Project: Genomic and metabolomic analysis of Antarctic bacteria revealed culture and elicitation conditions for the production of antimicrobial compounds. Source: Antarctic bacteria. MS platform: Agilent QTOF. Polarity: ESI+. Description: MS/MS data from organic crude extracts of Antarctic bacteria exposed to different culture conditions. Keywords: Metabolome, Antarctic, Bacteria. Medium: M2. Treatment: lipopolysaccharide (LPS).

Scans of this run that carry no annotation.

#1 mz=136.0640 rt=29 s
65.0125 999
51.0221 898
55.9345 629
53.0129 581
77.0358 307
56.0249 299
67.0305 156
55.0255 150
66.0197 149
63.0241 117
91.0392 117
52.0290 106
89.0343 102
51.9361 93
74.0147 77
85.0034 59
52.0199 40
64.0162 32
56.9353 30
77.0131 27

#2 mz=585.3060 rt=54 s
339.2092 999
199.0809 977
151.0594 766
353.2010 586
267.1249 523
324.1506 496
322.1616 490
290.1305 463
150.0885 457
422.1498 454
140.0665 446
296.1525 442
96.0759 413
154.0700 402
165.0098 394
199.0609 392
219.1504 391
304.1199 362
455.2521 357
167.1132 350
254.1459 349
192.0973 348
370.2112 342
367.1752 330
282.1301 315
295.1614 294
338.1709 288
380.2000 286
426.2023 285
470.2763 283
255.1292 278
349.1691 271
97.0605 262
239.9371 260
167.0726 259
281.9795 253

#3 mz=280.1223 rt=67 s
94.0265 999
73.9945 676
96.0432 662
140.0292 631
69.0386 550
77.0279 448
115.0377 427
78.0314 329
121.0344 326
68.0281 326
55.0202 320
167.0332 304
113.0266 288
91.0399 282
120.0343 252
180.0009 244
106.0239 237
123.0473 236
142.0261 236
221.0301 231
80.0177 229
163.0061 214
108.0260 205
193.0357 195
164.9967 188
156.0278 186
111.9956 175
153.0059 175
137.9924 172
110.9862 168
205.0249 168
154.0255 166
141.0224 143
133.0213 142
185.0540 137
68.0369 131

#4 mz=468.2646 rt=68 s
57.0671 999
164.1140 972
84.0785 727
69.0352 686
97.0266 633
81.0454 495
79.0409 472
135.0394 403
183.0717 400
137.9208 372
105.0321 359
123.0903 339
197.0655 305
153.0685 298
246.8909 296
258.9042 287
77.0374 245
125.0450 225
181.0733 225
142.0573 213
67.0538 180
101.0592 167
82.0229 159
98.0919 147
182.0372 120
94.0556 116
141.0619 113
161.1140 108
94.0731 107
111.0408 102
160.9839 95
146.0619 91
142.0777 80
188.0932 43

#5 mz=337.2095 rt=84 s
119.0655 999
157.9733 889
154.0631 766
53.0377 709
54.0352 697
207.0793 555
58.9400 552
80.0474 537
69.0307 487
70.0626 411
55.9365 370
78.0330 350
167.0594 323
91.0611 230
155.0673 228
147.0875 207
181.0860 47

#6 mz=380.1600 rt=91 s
125.0526 999
59.0412 599
52.0211 571
67.0432 539
149.0641 512
70.0560 484
132.0335 455
190.0449 449
169.0492 432
182.0415 342
230.0531 335
145.0530 313
82.0518 302
170.9659 285
121.0597 279
298.1087 266
261.0723 233
73.0193 214
168.0694 178
133.0877 169
120.0235 150
210.9320 126
59.0548 112
170.0624 102
253.0114 84
123.0383 80
192.0572 50

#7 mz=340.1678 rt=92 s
85.9948 999
57.0626 559
67.0468 367
56.0432 229
94.0543 149
65.0294 145
84.0705 142
59.9824 131
83.0618 107
87.9900 101
82.0541 99
91.0424 80
77.0297 74
58.9882 72
81.0578 48
83.0501 44
123.0582 41
196.0440 41
71.0584 40
55.0442 40
284.7698 38
93.0467 38
117.0408 37
102.0799 37
80.0417 36
180.0549 35
168.0557 33
204.0499 31
217.0868 29
68.0532 29
130.0419 27
98.0427 27
66.0334 26
103.0415 26
71.9782 25
69.0475 24

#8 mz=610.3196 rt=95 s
338.2041 999
236.1183 339
320.1938 313
208.1138 277
339.1999 270
251.1132 220
364.1755 177
166.0428 169
213.0998 167
229.1248 162
69.0318 153
223.1417 153
235.1379 152
208.0859 150
421.2410 140
321.1764 140
144.1088 139
164.1118 136
86.0100 131
81.0177 127
297.1172 119
264.1665 117
67.0531 117
137.0786 115
115.0515 110
303.1656 101
221.1207 101
110.0593 100
237.1173 98
109.0676 94
94.0624 92
295.1553 86
269.1203 82
57.0696 78
209.0764 76
232.1071 75

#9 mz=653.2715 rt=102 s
322.1724 999
251.1156 918
381.1542 701
348.1468 477
382.1556 345
304.1598 317
70.0606 280
419.2270 279
471.1479 245
108.0380 232
379.2119 224
363.1390 223
57.0677 211
134.0532 208
365.1245 205
229.1362 199
231.1303 195
372.1446 194
338.0914 189
298.1670 179
79.0509 176
405.2184 165
81.0336 164
326.1423 162
442.1821 162
420.1111 157
249.1143 156
348.1812 143
277.1626 143
347.1571 140
245.1237 136
207.1717 127
219.1039 127
150.0931 125
139.0456 125
593.2089 123

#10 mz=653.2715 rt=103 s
322.1718 999
348.1534 547
251.1102 436
381.1464 215
349.1466 213
326.1566 192
150.0543 187
305.1414 187
223.1048 177
279.1365 177
330.1305 158
372.1530 138
227.0789 130
144.0387 123
383.1698 121
160.0377 115
252.1124 113
112.0748 102
433.1924 95
169.0943 92
354.1417 89
201.0420 87
195.1411 86
417.1842 85
84.0753 85
107.0295 84
205.0916 82
55.0512 82
366.1170 81
297.0812 80
179.0718 78
266.0985 77
247.0970 77
552.2383 76
331.9039 76
81.0675 76

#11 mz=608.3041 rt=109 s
396.1868 999
295.1396 580
397.1953 539
340.1594 535
424.1777 420
249.0833 368
223.1010 344
242.0724 327
124.0348 311
221.1319 238
86.0931 237
208.1017 229
222.1350 193
119.0507 171
223.0849 149
225.0761 138
193.0659 135
249.1180 133
106.0267 130
130.0617 123
174.0883 123
251.0832 120
94.0618 119
341.1665 115
334.1086 105
296.1360 105
115.9582 104
256.1138 102
244.0787 101
84.0822 96
166.0507 94
355.1728 92
352.1593 90
366.0916 90
72.0815 89
263.1051 85

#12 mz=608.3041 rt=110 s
396.1845 999
295.1414 314
124.0350 310
340.1642 185
221.1258 182
263.1002 150
341.1424 142
242.0714 142
249.1183 115
239.0876 108
201.0957 104
223.1161 103
341.1613 97
195.1091 89
158.0979 86
223.1001 86
397.1889 84
424.1711 83
224.0658 81
352.1585 76
86.0958 74
398.1926 74
57.0311 71
320.1473 67
219.1039 64
196.1020 60
119.0504 60
298.1066 56
73.0806 52
307.1718 52
294.1352 50
264.0953 48
175.0908 46
179.0735 46
233.0906 42
296.1462 42

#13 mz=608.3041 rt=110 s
396.1841 999
295.1350 680
340.1643 463
397.1880 366
296.1398 345
249.1197 264
110.0249 231
260.1305 223
208.0987 202
119.0463 200
249.0798 199
122.0551 190
341.1403 189
242.0807 174
254.1594 155
177.0938 151
341.1584 148
174.0862 140
184.0331 134
263.0941 130
333.1899 129
243.0858 127
380.1875 119
352.1563 119
166.1171 110
323.1302 109
86.0936 109
241.1026 104
216.1291 104
94.0629 103
224.0714 100
226.1148 97
221.1258 97
202.0869 97
270.1227 96
148.1084 95

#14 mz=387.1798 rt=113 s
105.0569 999
77.0292 487
79.0442 409
103.0424 135
106.0594 86
65.0311 69
78.0309 60
91.0422 48
51.0175 39
80.0480 38
104.0450 38
93.0585 25

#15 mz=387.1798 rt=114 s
105.0575 999
79.0449 446
77.0293 390
103.0417 220
91.0430 72
106.0590 65
80.0473 53
78.0312 29
51.0152 22

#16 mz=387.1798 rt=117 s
105.0583 999
77.0301 389
79.0454 317
103.0416 178
106.0603 96
93.0570 46
91.0449 35
80.0479 29
78.0340 27
65.0317 27
69.0258 25

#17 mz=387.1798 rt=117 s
105.0587 999
77.0297 519
79.0456 490
103.0423 213
106.0602 127
91.0435 110
51.0172 65
80.0479 40
119.0340 28
61.0203 24

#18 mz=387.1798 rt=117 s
105.0587 999
79.0454 511
77.0299 442
103.0419 186
106.0603 101
78.0322 74
91.0444 74
80.0497 40
104.0475 33
51.0173 33
119.0321 23
53.0307 23

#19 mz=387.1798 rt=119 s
105.0579 999
79.0448 490
77.0293 307
103.0422 179
106.0601 113
91.0433 75
104.0457 52
78.0314 37
117.0550 24

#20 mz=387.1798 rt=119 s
105.0865 999
77.0509 508
79.0668 393
103.0707 280
80.0696 73
106.0890 61
78.0556 46
91.0687 44
104.0780 32
66.0550 26
51.0318 20

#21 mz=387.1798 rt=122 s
105.0883 999
79.0675 546
77.0524 523
106.0917 165
103.0726 143
80.0710 76
91.0696 74
78.0539 46
51.0336 35
65.0477 33
104.0774 28
105.1311 25

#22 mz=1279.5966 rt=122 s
1166.7097 999
1167.7169 739
1053.6063 737
1054.6145 351
1168.7090 287
796.4641 144
1055.6113 115
657.3768 112
797.4667 102
839.4668 85
1169.7122 63
982.5476 63
1122.6897 60
982.5752 56
798.4610 56
669.3665 48
1055.6688 47
953.6074 46
740.4373 46
983.5540 45
308.2097 43
540.3007 43
658.3788 40
393.2378 40
796.5284 39
879.5192 39
1252.8097 38
770.4694 37
311.1884 36
695.3542 35
771.4721 34
880.5093 33
553.2977 33
506.3572 33
952.5618 33
416.1730 32

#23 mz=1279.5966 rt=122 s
1166.3776 999
1167.3806 799
1053.3074 746
1054.3041 440
1168.3794 288
1055.3031 196
796.2300 183
1169.3774 106
797.2445 104
657.1835 97
982.2743 87
752.2431 84
506.2025 77
868.2124 69
753.2557 67
767.2228 67
766.2094 67
419.0989 66
881.2391 66
393.1246 65
740.2063 61
586.1568 61
527.1434 60
611.1912 57
839.2258 55
568.1613 54
641.1638 53
1166.4960 51
952.2846 50
669.1801 48
586.1229 43
824.2318 42
1056.3284 42
684.1600 42
769.1591 39
939.2736 38

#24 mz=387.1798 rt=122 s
105.0576 999
77.0294 420
79.0443 351
103.0419 199
91.0418 52
65.0321 49
104.0460 41
51.0172 35
106.0624 26
80.0498 22
92.0478 21
53.0319 21
99.0321 20

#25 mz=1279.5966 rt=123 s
1166.3744 999
1167.3792 773
1053.3051 578
1054.3093 381
796.2256 316
1168.3691 240
683.1522 154
797.2343 138
506.1918 117
1055.2953 116
1169.3770 104
952.3067 88
179.1235 82
752.2445 79
612.1182 73
982.2764 73
657.1771 72
639.1691 65
336.0745 65
684.1562 63
840.2354 63
685.1788 60
740.2028 60
841.2280 57
867.2205 56
443.1085 55
79.0456 51
1067.3276 50
1056.3149 49
507.2044 48
260.0974 46
657.1966 46
611.1879 46
1095.3469 46
980.2855 45
377.2124 45

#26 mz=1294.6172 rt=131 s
1181.5281 999
1294.6104 582
1068.4434 537
1182.5236 437
1069.4390 173
1183.5063 118
1180.5127 98
1183.5428 89
796.3223 85
407.1801 80
997.3972 78
797.3216 77
1067.4313 76
880.3694 67
1070.4423 65
639.2405 62
336.1412 57
798.3245 50
815.3192 50
741.3156 49
683.2401 49
64.9743 46
446.1839 46
996.4026 42
527.1941 42
1093.4413 42
203.1440 41
854.3320 40
344.0889 40
1266.5875 40
713.2508 39
1163.5067 39
520.2679 39
657.2637 38
1184.5344 38
768.2994 38

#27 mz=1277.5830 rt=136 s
1164.4972 999
1165.4916 857
796.3109 504
1277.5776 482
1166.4866 388
1051.4225 283
1052.4391 232
1167.5184 179
1094.4832 169
797.3248 166
1053.4067 126
766.2698 120
391.1992 118
1093.4451 117
880.3716 108
639.2450 104
950.3788 103
741.3047 101
740.2838 93
1233.5616 93
669.2511 92
504.2419 88
980.3988 87
770.3417 86
951.4008 86
683.2396 85
771.3390 85
982.3555 84
657.2598 83
177.8514 82
505.2427 78
852.3316 77
405.1747 77
334.1649 76
879.3661 75
1065.3959 75

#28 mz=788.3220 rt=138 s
294.1412 999
365.1754 190
389.0917 189
112.0344 183
333.0455 173
223.1013 165
604.1947 143
390.1014 135
416.0849 127
295.1466 119
487.1519 115
311.0616 111
417.0831 111
434.0963 100
237.1168 90
605.2003 89
533.1548 87
238.1166 85
248.1372 82
376.0844 77
308.1587 58
362.0761 56
132.0945 54
205.0872 50
211.1040 49
346.0690 48
366.1014 46
321.1821 45
391.0957 43
343.0818 43
265.0508 42
129.0429 42
390.0674 40
558.1962 39
308.1167 39
289.0565 38

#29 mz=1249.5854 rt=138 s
1138.5135 999
1025.4304 747
1139.5168 502
1026.4299 305
1136.4976 184
1137.4961 130
796.3242 125
954.3821 102
1140.5134 99
1023.4078 88
1249.5780 73
1024.4070 66
782.3055 58
740.2800 53
811.3323 51
752.3316 40
683.2339 37
377.1767 37
1067.4680 32
1027.4268 31
752.2581 30
657.2456 29
797.3211 29
783.3063 29
490.2634 27
766.2631 26
866.3416 26
936.3788 25
766.2874 25
823.3318 25
306.1378 25
853.3647 24
669.2413 23
955.3839 23
952.4008 22
1027.4656 22

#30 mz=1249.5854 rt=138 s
1138.5135 999
1025.4290 622
1139.5188 429
1026.4359 216
1137.4917 128
796.3220 120
1136.4906 107
1249.5823 78
1023.4078 72
1140.5085 70
954.3839 65
1024.4114 60
657.2568 51
490.2591 40
782.3078 39
955.3964 37
1067.4729 35
683.2407 35
740.2826 35
478.2567 35
752.2509 33
377.1792 32
797.3243 31
783.3088 31
752.3352 29
1065.4556 27
811.3298 25
936.4011 24
952.3836 24
1068.4731 22
908.3744 22
770.3427 21
823.3348 21
955.4323 20
865.3379 20

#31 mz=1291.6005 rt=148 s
1178.7391 999
1179.7368 719
1065.6262 545
796.4686 314
1180.7412 255
1066.6261 233
994.5669 201
797.4696 148
1181.7350 112
994.6059 103
683.3611 99
1067.6147 95
308.2093 95
770.4709 89
964.6146 76
443.2465 76
740.4310 75
657.3907 69
781.3934 67
1067.6577 66
1090.7209 58
893.5159 56
326.1253 53
780.3939 53
851.4845 52
965.6016 51
995.5768 50
781.4589 50
881.5607 49
1108.7137 49
798.4665 49
993.5776 48
277.1865 48
1048.6431 45
879.4717 45
771.4711 44

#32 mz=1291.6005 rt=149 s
1178.7231 999
1179.7344 714
1065.6173 617
1180.7361 253
1066.6432 250
796.4708 210
994.5581 186
1181.7235 152
994.5893 112
683.3742 97
797.4608 97
1067.6379 95
612.3134 88
995.5874 84
657.3761 83
526.2944 77
405.2805 76
669.3700 76
1160.7455 75
684.3745 75
405.2433 69
1108.6464 65
798.4647 65
780.4298 63
780.3754 59
650.4131 59
1109.7252 59
809.5560 58
933.6050 57
950.5887 56
334.2224 55
443.1935 55
1185.7262 52
766.4019 52
443.2422 50
320.2153 49

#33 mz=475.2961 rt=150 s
57.0791 999
77.0517 477
153.0947 154
251.0844 121
95.0651 115
175.0452 108
91.0687 107
147.1410 100
117.0903 77
152.0865 76
105.0865 72
119.1040 71
157.0287 67
69.0824 67
215.0592 59
252.0976 31
96.0638 30
170.0955 30
154.1039 28
78.0536 28
143.0804 24
204.1133 22
58.0822 22
168.0855 21
120.1107 21

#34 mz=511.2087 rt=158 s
57.0619 999
70.0588 451
55.0485 331
73.0235 301
139.0694 186
71.0759 185
56.0389 185
358.7094 168
257.0485 124
88.0646 113
209.0794 106
149.0515 106
227.0533 89
106.0570 83
111.0278 73
199.0577 21

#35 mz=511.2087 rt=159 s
88.0665 999
57.0637 898
71.0748 634
55.0465 574
154.0462 394
105.0548 260
395.1305 223
79.0453 213
70.0569 205
149.0577 191
81.0639 161
142.0504 141
230.0547 138
269.2094 111
87.0339 80
227.0959 44

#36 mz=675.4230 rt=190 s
119.0842 999
144.0727 354
135.0775 313
107.0836 263
215.1587 238
83.0439 229
111.0408 116
85.0262 96
57.0687 95
624.4811 79
174.1357 67
375.1738 64
